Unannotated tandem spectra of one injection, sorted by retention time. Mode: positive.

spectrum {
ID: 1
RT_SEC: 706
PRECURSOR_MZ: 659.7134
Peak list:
659.7092 = 100
439.2858 = 54
478.3238 = 42
366.2569 = 39
620.4327 = 39
430.2865 = 37
438.3048 = 34
446.8179 = 33
450.3083 = 33
453.3008 = 33
576.4006 = 33
656.9684 = 32
504.0092 = 31
568.8842 = 31
151.0918 = 30
425.9633 = 30
255.0626 = 30
527.3669 = 29
517.3517 = 28
317.2228 = 28
421.9519 = 28
496.4283 = 28
373.7442 = 28
461.8006 = 27
468.3150 = 27
496.8448 = 27
562.8986 = 27
589.8422 = 27
}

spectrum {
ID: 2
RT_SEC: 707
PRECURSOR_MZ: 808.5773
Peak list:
808.5737 = 100
760.2009 = 26
759.8809 = 22
759.5462 = 17
745.5361 = 16
760.5459 = 16
438.8113 = 16
745.1981 = 16
774.8907 = 14
417.2752 = 13
533.3616 = 12
118.1052 = 12
233.1938 = 12
504.8383 = 12
679.4827 = 11
742.5570 = 11
754.5175 = 11
460.8146 = 11
487.3416 = 10
460.3538 = 10
576.4087 = 10
759.4153 = 10
453.8127 = 10
755.6428 = 10
409.2767 = 10
99.0864 = 10
380.2575 = 10
525.8698 = 10
}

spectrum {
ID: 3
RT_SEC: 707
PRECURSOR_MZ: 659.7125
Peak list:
659.7096 = 100
541.8635 = 28
359.2261 = 24
657.4531 = 20
166.1429 = 18
584.7358 = 17
249.1750 = 16
555.3668 = 16
489.3405 = 16
273.7039 = 15
420.2796 = 15
421.2718 = 15
395.2635 = 15
607.4550 = 15
517.8496 = 15
541.3869 = 15
396.2849 = 15
165.1067 = 14
263.1869 = 14
407.2347 = 14
525.8743 = 14
198.0355 = 14
389.2657 = 14
438.2987 = 14
518.3519 = 14
316.1935 = 14
424.7843 = 14
308.2024 = 14
}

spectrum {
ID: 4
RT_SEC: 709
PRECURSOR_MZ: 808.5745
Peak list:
808.5815 = 100
760.2055 = 53
409.2762 = 28
744.8706 = 27
760.5560 = 27
759.5601 = 22
620.4293 = 22
759.8683 = 22
745.5472 = 19
496.3336 = 18
194.1331 = 18
511.8603 = 15
417.7791 = 14
147.1039 = 14
302.2190 = 14
769.0044 = 14
308.1891 = 14
533.3600 = 14
803.4855 = 13
245.1780 = 13
357.2326 = 13
388.2770 = 13
649.5953 = 13
757.5638 = 13
172.1179 = 13
574.9046 = 13
435.3086 = 13
208.1380 = 13
}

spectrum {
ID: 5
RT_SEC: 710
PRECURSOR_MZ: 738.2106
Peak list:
438.3024 = 100
496.3471 = 52
447.3088 = 51
389.2646 = 50
117.0937 = 43
186.1281 = 42
496.8514 = 42
175.1419 = 39
157.1079 = 37
505.3516 = 36
467.3226 = 36
313.2085 = 32
380.7767 = 30
409.2826 = 29
554.3918 = 29
467.8312 = 27
583.4085 = 27
351.2405 = 27
438.8066 = 26
409.7816 = 23
679.4944 = 23
380.2626 = 23
612.9404 = 23
233.1856 = 22
244.1750 = 22
215.1557 = 22
448.3106 = 21
197.1211 = 21
}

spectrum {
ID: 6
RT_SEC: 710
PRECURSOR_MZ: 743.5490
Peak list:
438.3007 = 100
496.3485 = 95
409.2837 = 90
467.3229 = 66
737.5252 = 63
380.2590 = 62
525.3698 = 56
447.3098 = 54
389.2672 = 52
496.8474 = 50
621.4433 = 44
679.4868 = 43
505.3529 = 43
467.8328 = 43
563.3947 = 42
175.1375 = 38
186.1307 = 34
429.3002 = 33
438.7996 = 33
351.2413 = 31
117.0961 = 31
612.9309 = 30
554.8953 = 30
233.1809 = 29
371.2556 = 29
554.3902 = 27
409.7809 = 27
331.2209 = 26
}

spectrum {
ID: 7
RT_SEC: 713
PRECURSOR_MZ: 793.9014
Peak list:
793.9030 = 100
745.2089 = 31
745.5376 = 30
744.8667 = 27
745.8736 = 12
116.0854 = 11
467.3274 = 9
438.3094 = 8
400.2649 = 8
525.3571 = 8
525.8661 = 8
496.3472 = 8
765.2269 = 8
563.3892 = 8
511.3408 = 7
745.6440 = 7
351.7528 = 7
746.5727 = 7
746.2032 = 7
97.0705 = 7
150.1066 = 6
634.4534 = 6
744.9711 = 6
453.8347 = 6
524.3537 = 6
535.3545 = 6
179.1228 = 6
366.2455 = 6
}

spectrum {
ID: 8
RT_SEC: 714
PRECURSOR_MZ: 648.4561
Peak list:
648.4592 = 100
453.3032 = 54
163.0012 = 48
373.2432 = 46
381.9063 = 45
495.5486 = 43
489.3339 = 41
475.3125 = 40
578.3942 = 40
468.8045 = 38
637.4313 = 37
252.9839 = 36
467.7333 = 36
612.4101 = 36
336.2163 = 35
358.2327 = 35
562.3848 = 35
591.8733 = 35
117.0986 = 34
321.7114 = 34
468.2997 = 34
621.9767 = 34
481.3966 = 34
510.3411 = 34
517.8461 = 33
431.2827 = 33
297.0880 = 32
590.9064 = 32
}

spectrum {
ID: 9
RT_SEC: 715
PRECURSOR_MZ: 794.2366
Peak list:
794.2396 = 100
745.5327 = 33
745.1998 = 25
745.8795 = 19
511.3658 = 17
746.2156 = 16
395.2585 = 16
744.8578 = 13
361.2310 = 13
366.2412 = 13
496.3470 = 12
612.4436 = 12
489.3331 = 12
299.1985 = 10
792.6058 = 10
656.9517 = 9
424.2855 = 9
467.8210 = 8
482.8360 = 8
511.8491 = 8
322.2389 = 7
540.8646 = 7
699.9774 = 7
792.4851 = 7
453.8112 = 7
746.8619 = 7
553.9296 = 7
366.7521 = 7
}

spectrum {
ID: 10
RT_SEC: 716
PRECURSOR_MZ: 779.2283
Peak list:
779.2242 = 100
725.8352 = 19
518.3457 = 16
179.1252 = 15
313.2100 = 13
389.2595 = 12
545.4792 = 11
777.0522 = 11
759.5537 = 11
301.2136 = 10
433.2850 = 10
374.2521 = 10
496.3429 = 10
776.0314 = 10
698.4745 = 10
344.2352 = 9
460.3064 = 9
518.8546 = 9
390.2767 = 9
431.8018 = 9
553.3870 = 9
720.0109 = 9
737.5262 = 9
373.2546 = 9
774.9850 = 9
393.2751 = 8
117.0985 = 8
525.3673 = 8
}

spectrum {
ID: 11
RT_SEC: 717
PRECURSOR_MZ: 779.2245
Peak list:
779.2230 = 100
402.2622 = 13
547.8900 = 13
742.0350 = 11
554.3929 = 11
547.4016 = 10
351.7405 = 9
489.3407 = 9
496.3609 = 9
721.1774 = 9
737.5471 = 9
237.1962 = 9
409.2720 = 8
371.7515 = 8
400.8042 = 8
237.1625 = 8
255.1788 = 8
460.3145 = 8
395.0105 = 8
777.0317 = 8
525.8665 = 7
430.2826 = 7
228.8210 = 7
728.5261 = 7
744.3709 = 7
431.3035 = 7
431.8170 = 7
467.3179 = 7
}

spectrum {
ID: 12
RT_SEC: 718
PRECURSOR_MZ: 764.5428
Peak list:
764.5505 = 100
745.1976 = 27
744.8573 = 17
745.5291 = 16
409.2821 = 14
438.8011 = 12
467.3285 = 11
380.7598 = 11
117.0955 = 10
496.3311 = 9
760.8901 = 9
380.2587 = 9
193.0141 = 8
425.2884 = 8
586.8107 = 8
525.3690 = 8
567.3884 = 8
758.6357 = 8
137.1105 = 8
458.3186 = 8
635.7659 = 8
685.2244 = 8
166.0906 = 8
740.2140 = 8
245.1822 = 8
368.2054 = 8
400.2816 = 7
746.4851 = 7
}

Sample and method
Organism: Mus musculus
Instrument: maXis
Study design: Fecal metabolomics of young male mice given human milk oligosaccharides or related oligosaccharides (2FL, 3SL, 6SL, GOS, pooled HMO) in drinking water. Feces were sampled before, during and after treatment to follow the metabolic effect over time.
Treatment: drinking water only (control)
Treatment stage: Post-treatment
Material: feces
Time: day after treatment: d9
Method: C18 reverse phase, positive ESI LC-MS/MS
